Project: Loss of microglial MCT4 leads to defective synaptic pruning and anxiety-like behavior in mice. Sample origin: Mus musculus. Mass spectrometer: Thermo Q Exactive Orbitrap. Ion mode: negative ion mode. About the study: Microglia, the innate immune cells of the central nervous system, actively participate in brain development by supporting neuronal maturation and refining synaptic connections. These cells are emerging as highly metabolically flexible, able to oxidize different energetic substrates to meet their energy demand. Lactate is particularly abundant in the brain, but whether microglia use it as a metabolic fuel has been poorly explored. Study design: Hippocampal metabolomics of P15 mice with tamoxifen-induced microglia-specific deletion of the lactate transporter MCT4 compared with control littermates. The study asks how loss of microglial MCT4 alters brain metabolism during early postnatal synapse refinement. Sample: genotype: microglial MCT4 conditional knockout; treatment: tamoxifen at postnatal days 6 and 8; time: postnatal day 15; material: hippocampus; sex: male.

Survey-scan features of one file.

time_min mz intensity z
2.34 99.007 4.6e3 -
2.34 521.219 4.0e3 -
2.34 217.002 3.2e3 -
2.34 372.293 3.1e3 -
2.34 373.186 3.0e3 -
2.35 519.390 7.4e4 1
2.35 425.185 6.0e4 1
2.35 470.260 4.9e4 1
2.35 361.278 2.6e4 1
2.35 449.294 2.5e4 1
2.35 389.275 2.3e4 1
2.35 614.357 1.2e4 1
2.35 363.184 1.1e4 -
2.35 589.335 1.1e4 -
2.35 429.213 6.1e3 -
2.35 509.261 5.5e3 -
2.35 125.899 4.7e3 -
2.35 595.373 3.8e3 -
2.35 475.386 3.5e3 -
2.35 213.149 3.4e3 -
2.35 169.086 3.2e3 -
2.36 225.185 4.9e4 1
2.36 540.330 8.4e3 -
2.36 579.357 7.0e3 -
2.36 347.262 6.3e3 -
2.37 389.330 2.6e4 -
2.37 769.502 1.7e4 1
2.37 795.518 6.6e3 -
2.37 447.236 4.6e3 -
2.39 461.290 1.7e4 -
2.40 239.059 4.1e4 -
2.40 223.028 1.4e4 -
2.40 90.008 8.2e4 -
2.40 100.998 7.2e4 -
2.40 99.018 6.6e4 -
2.40 93.008 6.5e4 -
2.40 108.019 5.4e4 -
2.40 116.024 3.0e4 -
2.40 69.008 2.8e4 -
2.40 80.000 2.1e4 -
2.40 103.016 1.3e4 -
2.40 107.011 1.3e4 -
2.40 119.035 7.8e3 -
2.40 164.045 4.5e3 -
2.40 425.267 3.6e3 -
2.41 331.139 4.6e3 -
2.41 580.359 3.8e3 -
2.41 204.088 3.3e3 -
2.41 439.183 3.0e3 -
2.42 387.293 4.4e4 1
2.42 297.243 2.3e4 -
2.42 524.278 2.1e4 1
2.42 423.270 1.1e4 -
2.42 125.899 8.4e3 -
2.42 611.329 7.0e3 -
2.42 539.325 6.6e3 -
2.42 688.580 6.3e3 -
2.42 622.541 6.0e3 -
2.42 345.155 4.9e3 -
2.42 359.171 4.1e3 -
2.42 167.034 4.1e3 -
2.42 83.049 3.9e3 -
2.42 405.286 3.6e3 -
2.42 140.045 3.6e3 -
2.42 93.824 3.0e3 -
2.43 213.185 4.3e4 -
2.43 124.006 2.1e4 -
2.43 408.268 1.9e4 -
2.43 465.306 1.5e4 -
2.43 339.290 5.5e3 -
2.43 129.091 4.7e3 -
2.43 97.578 4.5e3 -
2.43 155.070 4.4e3 -
2.43 598.497 3.9e3 -
2.43 521.219 3.8e3 -
2.44 187.097 1.7e4 -
2.45 554.346 3.0e4 1
2.45 403.324 1.9e4 -
2.45 315.145 4.6e3 -
2.45 125.023 4.5e3 -
2.45 590.338 4.1e3 -
2.45 835.531 4.1e3 -
2.45 525.201 3.5e3 -
2.46 746.513 7.8e4 1
2.46 251.201 6.0e4 -
2.46 552.273 5.8e4 1
2.46 437.290 4.2e4 -
2.46 132.899 2.3e4 -
2.46 480.310 1.3e4 -
2.46 245.103 9.4e3 -
2.46 393.312 8.3e3 -
2.46 276.029 7.2e3 -
2.46 466.309 6.3e3 -
2.46 882.527 5.9e3 -
2.46 561.437 3.2e3 -
2.46 117.927 9.2e4 -
2.46 171.102 4.0e4 -
2.46 365.206 3.1e4 -
2.46 137.890 1.5e4 -
2.46 122.974 4.2e3 -
